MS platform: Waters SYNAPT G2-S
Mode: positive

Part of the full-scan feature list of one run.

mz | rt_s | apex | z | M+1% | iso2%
637.958 | 1280 | 2.8e2 | - | - | -
489.311 | 1280 | 2.7e2 | - | - | -
394.433 | 1282 | 2.8e2 | - | - | -
329.028 | 1282 | 2.7e2 | - | - | -
522.589 | 1283 | 3.6e2 | - | - | -
278.948 | 1283 | 2.3e2 | - | - | -
539.157 | 1284 | 2.9e2 | - | - | -
139.912 | 1285 | 2.9e2 | - | - | -
389.392 | 1286 | 4.1e2 | - | - | -
169.964 | 1286 | 2.2e2 | - | - | -
489.048 | 1286 | 2.2e2 | - | - | -
707.114 | 1287 | 6.0e2 | - | - | -
837.225 | 1287 | 4.7e2 | - | - | -
335.336 | 1287 | 4.0e2 | - | - | -
143.035 | 1287 | 3.9e2 | - | - | -
144.030 | 1287 | 3.7e2 | - | - | -
375.210 | 1287 | 3.1e2 | - | - | -
785.211 | 1287 | 2.4e2 | - | - | -
403.408 | 1287 | 2.2e2 | - | - | -
836.216 | 1288 | 4.7e2 | - | - | -
360.957 | 1288 | 3.8e2 | - | - | -
500.474 | 1289 | 3.8e2 | - | - | -
376.354 | 1289 | 2.5e2 | - | - | -
367.408 | 1289 | 2.2e2 | - | - | -
488.503 | 1290 | 3.7e2 | - | - | -
114.892 | 1290 | 2.4e2 | - | - | -
414.946 | 1292 | 3.8e2 | - | - | -
346.341 | 1292 | 2.8e2 | - | - | -
430.083 | 1292 | 2.4e2 | - | - | -
556.433 | 1292 | 2.3e2 | - | - | -
504.101 | 1293 | 2.8e2 | - | - | -
275.101 | 1293 | 2.8e2 | - | - | -
306.301 | 1293 | 2.5e2 | - | - | -
332.946 | 1293 | 2.5e2 | - | - | -
295.126 | 1293 | 2.4e2 | - | - | -
321.126 | 1293 | 2.3e2 | - | - | -
360.950 | 1294 | 2.9e2 | - | - | -
357.067 | 1294 | 2.3e2 | - | - | -
242.985 | 1296 | 3.8e2 | - | - | -
342.012 | 1296 | 2.8e2 | - | - | -
